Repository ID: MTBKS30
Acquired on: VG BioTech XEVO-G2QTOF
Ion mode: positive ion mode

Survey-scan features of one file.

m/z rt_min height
606.290 4.32 5.4e2
236.141 4.32 5.6e2
584.230 4.32 6.8e2
526.213 4.32 1.7e3
304.123 4.32 6.5e2
371.205 4.32 5.1e2
606.273 4.33 1.4e3
621.353 4.33 1.1e3
624.279 4.33 1.7e3
158.962 4.33 8.1e2
253.184 4.34 6.4e2
236.143 4.34 5.5e2
590.282 4.34 5.2e2
608.280 4.34 1.0e3
404.190 4.34 1.2e3
185.080 4.34 5.3e2
659.373 4.34 6.2e2
459.299 4.34 5.2e2
590.269 4.35 6.2e2
298.110 4.35 5.5e2
441.298 4.35 7.3e2
659.382 4.35 5.1e2
177.054 4.35 1.2e3
463.330 4.35 6.6e2
311.237 4.35 6.2e2
592.295 4.35 1.2e3
151.076 4.35 6.3e2
621.363 4.35 5.8e2
624.289 4.36 1.2e3
187.095 4.36 6.6e2
191.143 4.36 1.8e3
592.289 4.36 8.1e2
463.324 4.37 7.7e2
151.074 4.37 7.5e2
330.137 4.37 7.3e2
590.282 4.37 6.0e2
187.099 4.37 7.1e2
133.101 4.37 1.3e3
287.057 4.37 1.0e3
345.132 4.38 1.2e3
330.132 4.38 9.0e2
195.064 4.38 5.8e2
592.217 4.38 1.7e3
219.174 4.38 1.1e3
608.296 4.38 1.2e3
213.075 4.38 1.1e3
487.269 4.38 1.1e3
592.305 4.38 6.5e2
502.177 4.38 6.3e2
610.316 4.38 5.4e2
287.054 4.38 7.2e2
544.215 4.38 6.4e2
330.136 4.38 7.5e2
141.091 4.38 5.1e2
609.292 4.39 6.3e2
487.266 4.39 7.5e2
469.252 4.40 1.0e3
592.288 4.40 7.0e2
608.288 4.40 1.3e3
213.072 4.41 5.2e2
502.160 4.41 6.1e2
437.258 4.41 5.2e2
502.172 4.41 1.1e3
201.163 4.41 8.2e2
585.231 4.42 6.1e2
368.160 4.42 5.3e2
253.181 4.43 6.2e2
371.205 4.44 6.0e2
604.253 4.44 8.8e2
592.288 4.44 7.7e2
158.003 4.44 7.1e2
111.020 4.45 6.5e2
607.272 4.46 6.6e2
502.164 4.46 7.4e2
350.155 4.46 5.6e2
606.286 4.46 1.2e3
459.289 4.46 6.5e2
169.084 4.46 5.8e2
622.269 4.46 5.2e2
606.258 4.47 1.0e3
439.285 4.47 6.1e2
607.281 4.47 6.8e2
583.217 4.47 6.4e2
459.305 4.47 8.0e2
624.271 4.47 8.1e2
621.357 4.47 5.6e2
459.297 4.48 1.2e3
609.293 4.48 5.6e2
201.164 4.48 1.0e3
593.299 4.48 1.5e3
191.143 4.48 1.2e3
158.961 4.48 9.5e2
607.267 4.48 5.5e2
175.149 4.49 1.0e3
133.101 4.49 7.9e2
608.277 4.50 8.8e2
574.286 4.50 5.2e2
594.303 4.50 7.6e2
211.171 4.50 6.5e2
209.154 4.51 5.1e2
459.223 4.52 1.1e3
381.137 4.52 5.5e2
610.306 4.52 1.6e3
594.307 4.52 1.6e3
578.315 4.52 6.0e2
591.297 4.52 6.5e2
135.117 4.53 6.2e2
373.224 4.53 1.4e3
594.314 4.53 1.3e3
739.350 4.53 8.8e2
193.158 4.53 1.4e3
893.505 4.53 8.8e2
739.361 4.54 7.9e2
165.129 4.54 6.6e2
551.228 4.54 6.5e2
158.959 4.54 7.1e2
165.126 4.54 6.4e2
591.285 4.54 8.1e2
739.351 4.55 1.3e3
610.311 4.55 1.0e3
563.187 4.55 6.6e2
203.178 4.55 6.3e2
123.116 4.55 5.4e2
158.003 4.55 5.2e2
551.235 4.55 6.4e2
592.203 4.55 1.4e3
158.961 4.55 7.6e2
627.304 4.56 8.6e2
594.294 4.56 6.4e2
738.353 4.56 7.2e2
588.270 4.56 6.5e2
549.199 4.56 8.2e2
551.227 4.56 6.8e2
609.291 4.56 1.1e3
810.350 4.56 9.4e2
147.117 4.56 7.8e2
1352.527 4.56 5.5e2
549.220 4.56 1.3e3
739.362 4.56 5.8e2
1352.177 4.56 5.5e2
575.292 4.57 7.1e2
439.204 4.57 6.1e2
439.199 4.57 7.3e2
624.789 4.57 9.6e2
623.386 4.57 9.0e2
594.300 4.57 6.6e2
627.271 4.57 6.5e2
219.174 4.57 5.9e2
201.166 4.57 5.8e2
623.377 4.58 9.2e2
562.202 4.58 6.5e2
588.259 4.58 5.8e2
408.296 4.58 5.4e2
627.291 4.58 1.9e3
444.318 4.58 9.7e2
1142.555 4.58 6.9e2
407.295 4.58 1.7e3
583.222 4.58 1.4e3
501.247 4.58 8.3e2
1142.535 4.58 7.0e2
605.379 4.58 5.1e2
461.326 4.59 9.3e2
167.071 4.59 8.0e2
593.296 4.59 1.7e3
1143.519 4.59 5.6e2
753.333 4.59 7.9e2
185.081 4.59 7.4e2
547.199 4.59 6.7e2
575.282 4.59 6.5e2
1127.535 4.60 8.1e2
439.195 4.60 5.1e2
616.287 4.60 1.3e3
177.054 4.60 5.8e2
1126.546 4.60 1.1e3
627.283 4.61 5.9e2
616.792 4.61 8.1e2
1231.565 4.61 5.4e2
1127.551 4.61 7.6e2
1126.527 4.61 8.1e2
283.169 4.61 6.2e2
1215.571 4.62 1.8e3
424.197 4.62 5.9e2
217.122 4.62 5.6e2
1231.582 4.62 5.1e2
286.637 4.62 1.4e3
277.631 4.62 1.2e3
753.336 4.62 6.6e2
272.639 4.62 6.2e2
404.189 4.62 1.8e3
608.794 4.62 1.6e3
277.635 4.62 9.4e2
891.490 4.62 7.0e2
1216.563 4.63 7.8e2
574.273 4.63 6.4e2
753.319 4.63 5.4e2
1215.592 4.63 9.5e2
424.202 4.63 5.9e2
1215.551 4.63 9.1e2
405.191 4.63 5.2e2
404.180 4.63 9.9e2
640.280 4.64 1.1e3
425.302 4.64 8.5e2
404.191 4.64 1.2e3
1081.532 4.64 6.0e2
1081.510 4.64 5.2e2
640.270 4.64 9.7e2
277.633 4.64 8.0e2
574.275 4.64 6.6e2
1082.034 4.64 5.9e2
485.221 4.64 5.1e2
785.437 4.65 1.3e3
407.299 4.65 9.0e2
573.271 4.65 1.2e3
576.291 4.65 1.2e3
576.314 4.65 6.8e2
594.308 4.65 1.8e3
605.368 4.65 1.0e3
83.085 4.65 5.2e2
111.020 4.65 5.2e2
443.313 4.66 1.3e3
786.443 4.66 5.7e2
640.287 4.66 5.2e2
567.227 4.66 1.6e3
311.238 4.66 1.2e3
425.306 4.66 1.8e3
422.206 4.66 1.2e3
407.294 4.66 1.2e3
623.379 4.66 5.9e2
329.247 4.66 1.6e3
235.170 4.66 6.8e2
595.311 4.66 5.9e2
947.484 4.66 1.2e3
397.132 4.66 8.3e2
177.056 4.66 5.2e2
567.213 4.66 6.7e2
947.507 4.66 6.6e2
325.115 4.66 5.1e2
426.313 4.66 5.1e2
785.412 4.67 5.7e2
576.301 4.67 1.4e3
443.319 4.67 7.9e2
593.309 4.67 5.9e2
593.286 4.67 8.7e2
177.053 4.67 6.5e2
441.293 4.68 8.9e2
397.136 4.68 8.1e2
785.447 4.68 6.6e2
423.295 4.68 7.3e2
458.214 4.68 7.3e2
407.285 4.68 7.0e2
441.300 4.71 1.6e3
147.114 4.71 5.2e2
221.190 4.71 6.9e2
428.249 4.71 5.4e2
767.388 4.71 5.2e2
533.225 4.71 1.1e3
342.153 4.71 8.3e2
739.342 4.71 1.4e3
423.288 4.71 9.3e2
407.258 4.71 9.1e2
327.233 4.71 7.1e2
203.179 4.71 6.7e2
719.322 4.72 9.8e2
147.117 4.72 8.5e2
469.257 4.72 6.7e2
568.237 4.72 6.1e2
219.175 4.72 5.7e2
552.244 4.73 9.3e2
533.218 4.73 8.1e2
350.152 4.73 8.0e2
165.126 4.73 7.1e2
458.218 4.73 9.2e2
440.201 4.73 6.4e2
183.140 4.73 5.6e2
640.279 4.73 1.0e3
177.053 4.74 6.0e2
502.265 4.74 9.8e2
607.379 4.74 6.3e2
495.163 4.74 1.1e3
123.117 4.74 6.6e2
765.374 4.74 5.7e2
403.175 4.74 5.4e2
201.162 4.74 5.4e2
469.260 4.74 5.4e2
784.397 4.74 9.5e2
177.055 4.74 6.5e2
209.153 4.75 1.9e3
421.280 4.75 9.5e2
440.198 4.75 9.4e2
422.194 4.75 6.1e2
194.117 4.75 1.8e3
135.080 4.75 8.6e2
705.349 4.75 6.8e2
192.147 4.75 8.7e2
147.117 4.75 5.2e2
133.101 4.75 1.6e3
724.368 4.75 7.4e2
1151.576 4.76 7.6e2
455.266 4.76 5.8e2
421.273 4.76 1.8e3
421.187 4.76 1.7e3
517.313 4.76 1.0e3
765.386 4.76 7.7e2
765.357 4.76 8.6e2
1153.561 4.76 5.3e2
177.053 4.76 1.1e3
329.248 4.76 1.4e3
765.369 4.76 1.3e3
407.295 4.76 1.1e3
989.493 4.76 1.0e3
517.321 4.76 9.3e2
192.145 4.76 6.0e2
827.441 4.76 5.7e2
607.367 4.77 1.3e3
440.279 4.77 5.8e2
809.432 4.77 5.2e2
785.424 4.77 5.2e2
127.039 4.77 1.1e3
443.316 4.77 1.1e3
251.179 4.77 6.0e2
723.355 4.77 1.7e3
425.304 4.77 1.8e3
453.262 4.77 1.2e3
187.060 4.77 9.7e2
605.371 4.77 6.0e2
517.312 4.77 7.9e2
187.095 4.77 7.3e2
205.071 4.78 1.3e3
489.291 4.78 9.5e2
367.125 4.78 8.0e2
569.243 4.78 1.3e3
311.237 4.78 1.0e3
593.297 4.78 6.4e2
471.275 4.78 1.6e3
489.284 4.78 7.9e2
1333.859 4.78 1.4e3
177.055 4.78 1.1e3
1332.513 4.78 8.7e2
1000.636 4.78 8.3e2
367.130 4.78 6.5e2
999.891 4.79 1.1e3
1225.616 4.79 9.4e2
487.267 4.79 5.4e2
1000.136 4.79 1.5e3
1334.523 4.79 6.0e2
1226.599 4.79 5.9e2
607.380 4.79 5.2e2
723.370 4.79 5.2e2
422.198 4.79 5.2e2
151.075 4.79 6.2e2
893.498 4.79 7.3e2
453.265 4.79 1.4e3
201.164 4.79 7.1e2
590.269 4.79 7.0e2
621.369 4.79 5.2e2
569.245 4.80 1.2e3
271.206 4.80 1.0e3
405.281 4.80 9.4e2
1334.185 4.80 8.6e2
611.305 4.80 8.4e2
558.389 4.80 6.8e2
576.403 4.80 6.2e2
805.305 4.80 5.3e2
1333.516 4.80 1.9e3
413.341 4.80 1.0e3
253.195 4.80 7.9e2
411.328 4.80 5.6e2
396.335 4.80 1.0e3
539.371 4.80 9.5e2
285.257 4.80 5.2e2
377.321 4.80 1.8e3
397.341 4.80 8.5e2
440.204 4.80 6.8e2
1333.854 4.80 1.2e3
295.242 4.80 9.6e2
123.117 4.80 9.3e2
380.340 4.80 7.6e2
626.285 4.81 1.5e3
1333.840 4.81 9.5e2
737.452 4.81 7.3e2
575.395 4.81 1.5e3
325.113 4.81 9.3e2
170.089 4.81 6.3e2
253.193 4.81 7.4e2
314.258 4.81 5.8e2
590.288 4.81 9.9e2
627.294 4.81 6.3e2
378.323 4.81 5.8e2
256.214 4.81 5.6e2
300.167 4.81 7.1e2
576.399 4.81 6.1e2
999.882 4.81 6.0e2
611.316 4.82 7.3e2
413.338 4.82 8.9e2
569.236 4.82 6.4e2
442.305 4.82 5.9e2
459.311 4.82 1.5e3
609.289 4.82 1.1e3
325.110 4.82 6.0e2
285.630 4.82 5.9e2
